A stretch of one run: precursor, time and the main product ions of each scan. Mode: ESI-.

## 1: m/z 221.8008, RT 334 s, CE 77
major (50-100%): 61.9885 123.9023. moderate (10-50%): 221.8018. minor (0-10%): 56.4739 62.1421 68.8297 83.4090 92.2572 94.6998 96.4900 120.6117 130.5249 184.6064.

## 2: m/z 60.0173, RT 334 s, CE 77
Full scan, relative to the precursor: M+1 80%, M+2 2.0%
major (50-100%): 60.0173.

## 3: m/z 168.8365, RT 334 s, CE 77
major (50-100%): 168.8364. minor (0-10%): 47.7609 56.8784 61.0583 61.5758 65.7730 90.3185 127.8620.

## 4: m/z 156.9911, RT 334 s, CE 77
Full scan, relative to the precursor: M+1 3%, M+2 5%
major (50-100%): 59.0139. moderate (10-50%): 112.9223.

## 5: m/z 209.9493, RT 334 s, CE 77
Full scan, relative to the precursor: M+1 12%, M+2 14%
major (50-100%): 61.9885. moderate (10-50%): 209.9495. minor (0-10%): 151.8184 173.9954.

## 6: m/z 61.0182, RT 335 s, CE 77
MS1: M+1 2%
major (50-100%): 61.0182.

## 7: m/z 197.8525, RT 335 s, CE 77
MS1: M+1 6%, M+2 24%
major (50-100%): 61.9885. minor (0-10%): 45.9936 197.8531.

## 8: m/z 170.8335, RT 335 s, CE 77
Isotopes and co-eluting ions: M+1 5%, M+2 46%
major (50-100%): 170.8337. minor (0-10%): 112.0546 140.9323 158.1546.

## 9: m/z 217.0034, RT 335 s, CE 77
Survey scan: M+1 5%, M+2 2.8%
major (50-100%): 59.0139. moderate (10-50%): 174.9933. minor (0-10%): 52.8145 53.1352 70.5494 175.6722 217.0037.

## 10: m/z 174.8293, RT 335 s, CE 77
major (50-100%): 174.8283. moderate (10-50%): 49.6768 69.7730 96.6282.

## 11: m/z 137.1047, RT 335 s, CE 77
major (50-100%): 137.1048. minor (0-10%): 46.0015.

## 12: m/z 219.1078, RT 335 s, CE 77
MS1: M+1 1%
major (50-100%): 137.1048. minor (0-10%): 59.0140 153.0814 162.9062.

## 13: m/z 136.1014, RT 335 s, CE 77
major (50-100%): 136.1008. minor (0-10%): 42.4759 43.9293 56.1626 75.2861.

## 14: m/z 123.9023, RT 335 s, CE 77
major (50-100%): 123.9023. minor (0-10%): 117.4428.

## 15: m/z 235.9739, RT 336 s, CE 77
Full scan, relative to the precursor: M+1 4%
major (50-100%): 59.0140. moderate (10-50%): 177.0916 192.1164. minor (0-10%): 50.5669 56.3771 75.7130 125.6833 158.3040.

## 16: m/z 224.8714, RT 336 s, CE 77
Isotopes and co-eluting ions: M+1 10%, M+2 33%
major (50-100%): 61.9885. moderate (10-50%): 61.9848. minor (0-10%): 78.4933 91.0589 94.1478 110.5697 191.3940.

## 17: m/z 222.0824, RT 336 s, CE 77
major (50-100%): 61.9885 123.9024. minor (0-10%): 56.8986 57.9231 93.8754.

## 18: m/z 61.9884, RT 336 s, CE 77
major (50-100%): 61.9885. minor (0-10%): 45.9935.

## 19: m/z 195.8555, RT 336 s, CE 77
major (50-100%): 61.9885. minor (0-10%): 45.9936 195.8551.

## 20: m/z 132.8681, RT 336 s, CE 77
major (50-100%): 132.8681. minor (0-10%): 42.1540 43.8376 50.3674 61.6972.

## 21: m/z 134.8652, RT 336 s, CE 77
major (50-100%): 134.8657. minor (0-10%): 62.6456 104.7118.

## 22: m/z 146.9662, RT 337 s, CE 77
major (50-100%): 61.9885. minor (0-10%): 45.9935.

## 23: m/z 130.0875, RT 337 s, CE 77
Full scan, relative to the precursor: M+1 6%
major (50-100%): 130.0876. minor (0-10%): 44.9983.

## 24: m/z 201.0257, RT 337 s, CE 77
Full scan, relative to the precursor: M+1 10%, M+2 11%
major (50-100%): 59.0139. minor (0-10%): 61.9884 157.0359 201.0256.

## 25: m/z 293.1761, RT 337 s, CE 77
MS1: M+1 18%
major (50-100%): 220.1473 221.1549 236.1057. minor (0-10%): 192.1146.

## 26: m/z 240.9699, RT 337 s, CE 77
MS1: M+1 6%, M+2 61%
major (50-100%): 59.0139. minor (0-10%): 52.7662 61.9885 125.3168.

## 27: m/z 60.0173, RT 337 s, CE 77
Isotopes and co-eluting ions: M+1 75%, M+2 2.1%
major (50-100%): 60.0173.

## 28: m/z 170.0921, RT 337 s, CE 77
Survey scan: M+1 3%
major (50-100%): 153.0658 170.0920. moderate (10-50%): 72.0092 109.0759. minor (0-10%): 97.0758.

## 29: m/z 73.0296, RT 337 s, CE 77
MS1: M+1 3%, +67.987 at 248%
major (50-100%): 73.0296. minor (0-10%): 51.1837.

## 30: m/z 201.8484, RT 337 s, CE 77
major (50-100%): 61.9885. moderate (10-50%): 59.0139. minor (0-10%): 45.9935 60.0172 90.8920 151.0162.

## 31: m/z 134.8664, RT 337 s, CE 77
major (50-100%): 134.8656. minor (0-10%): 125.1286.

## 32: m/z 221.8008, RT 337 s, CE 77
major (50-100%): 61.9884 123.9022. moderate (10-50%): 221.8008. minor (0-10%): 63.0163.

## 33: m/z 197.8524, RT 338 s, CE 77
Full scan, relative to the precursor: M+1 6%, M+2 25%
major (50-100%): 61.9885. minor (0-10%): 45.9936 197.8522.

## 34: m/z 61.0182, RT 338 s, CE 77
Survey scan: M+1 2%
major (50-100%): 61.0182.

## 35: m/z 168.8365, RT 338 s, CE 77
major (50-100%): 168.8367. minor (0-10%): 46.9242 97.9174 123.8964.

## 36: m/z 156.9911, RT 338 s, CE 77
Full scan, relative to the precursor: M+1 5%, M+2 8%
major (50-100%): 59.0140. moderate (10-50%): 112.9229. minor (0-10%): 48.0134 51.9562.

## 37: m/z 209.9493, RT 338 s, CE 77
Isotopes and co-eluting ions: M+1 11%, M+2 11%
major (50-100%): 61.9885. moderate (10-50%): 209.9502. minor (0-10%): 55.4321 65.1974 89.0867 90.1768 121.2622 196.3214.

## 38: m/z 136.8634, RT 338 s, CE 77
major (50-100%): 137.1048. minor (0-10%): 136.8632 137.0764 137.1269 137.1314 137.1494.

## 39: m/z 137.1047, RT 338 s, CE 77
major (50-100%): 137.1048. minor (0-10%): 136.8631 137.0770 137.1264 137.1492.

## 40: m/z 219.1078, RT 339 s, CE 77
major (50-100%): 137.1048. minor (0-10%): 51.3771 59.0140 77.1947 78.1343 83.4837 100.1498 103.1759 110.8572.

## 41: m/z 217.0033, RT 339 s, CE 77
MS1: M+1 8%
major (50-100%): 59.0139. moderate (10-50%): 174.9925. minor (0-10%): 48.9333 61.1055 76.8613 77.5245 84.4860 102.5850 184.7606.

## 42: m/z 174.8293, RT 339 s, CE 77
major (50-100%): 174.8286. moderate (10-50%): 43.0136 103.0581. minor (0-10%): 102.8787.

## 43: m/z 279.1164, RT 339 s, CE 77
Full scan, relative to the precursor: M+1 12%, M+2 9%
major (50-100%): 137.1048. minor (0-10%): 51.6780 53.7732 56.4229 56.4266 72.3424 82.6902 94.4465 155.6135 279.1185.

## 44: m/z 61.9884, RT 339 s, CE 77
major (50-100%): 61.9885. minor (0-10%): 45.9935.

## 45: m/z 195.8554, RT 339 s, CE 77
major (50-100%): 61.9885. minor (0-10%): 45.9936 195.8564.

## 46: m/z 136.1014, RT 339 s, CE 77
major (50-100%): 136.1008. minor (0-10%): 45.6148 50.7822.

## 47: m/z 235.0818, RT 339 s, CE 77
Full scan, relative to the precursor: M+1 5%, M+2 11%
major (50-100%): 59.0139 137.1048. minor (0-10%): 175.9874.

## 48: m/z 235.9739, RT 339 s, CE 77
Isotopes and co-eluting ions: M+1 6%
major (50-100%): 59.0139. minor (0-10%): 123.1149 160.1245 206.9300.

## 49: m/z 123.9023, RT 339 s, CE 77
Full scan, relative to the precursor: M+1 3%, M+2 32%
major (50-100%): 123.9024. minor (0-10%): 91.0783 121.9760.

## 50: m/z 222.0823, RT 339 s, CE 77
major (50-100%): 61.9885 123.9022.

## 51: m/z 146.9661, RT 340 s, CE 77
major (50-100%): 61.9885. minor (0-10%): 45.9935.

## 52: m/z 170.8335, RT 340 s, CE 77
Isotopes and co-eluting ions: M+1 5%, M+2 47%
major (50-100%): 170.8335. minor (0-10%): 48.9774 70.9847.

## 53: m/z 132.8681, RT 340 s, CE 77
major (50-100%): 132.8681. minor (0-10%): 45.1603 54.7246 69.3225.

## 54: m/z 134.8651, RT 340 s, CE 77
major (50-100%): 134.8656. minor (0-10%): 40.0452 40.9723 49.0706.

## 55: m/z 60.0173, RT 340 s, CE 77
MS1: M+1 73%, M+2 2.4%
major (50-100%): 60.0173.

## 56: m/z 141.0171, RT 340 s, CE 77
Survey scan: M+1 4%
major (50-100%): 59.0140.

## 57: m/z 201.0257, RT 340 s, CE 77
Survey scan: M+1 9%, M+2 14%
major (50-100%): 59.0139. minor (0-10%): 61.9884 157.0359 201.0264.

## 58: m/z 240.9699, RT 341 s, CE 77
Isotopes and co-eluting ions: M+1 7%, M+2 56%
major (50-100%): 59.0140. minor (0-10%): 112.1232 185.8197.

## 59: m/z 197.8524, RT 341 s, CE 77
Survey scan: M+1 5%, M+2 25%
major (50-100%): 61.9885. minor (0-10%): 45.9936 197.8525.

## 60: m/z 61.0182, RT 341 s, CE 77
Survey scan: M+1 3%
major (50-100%): 61.0182. minor (0-10%): 58.0146.

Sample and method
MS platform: Thermo Orbitrap Exploris 240
Sample: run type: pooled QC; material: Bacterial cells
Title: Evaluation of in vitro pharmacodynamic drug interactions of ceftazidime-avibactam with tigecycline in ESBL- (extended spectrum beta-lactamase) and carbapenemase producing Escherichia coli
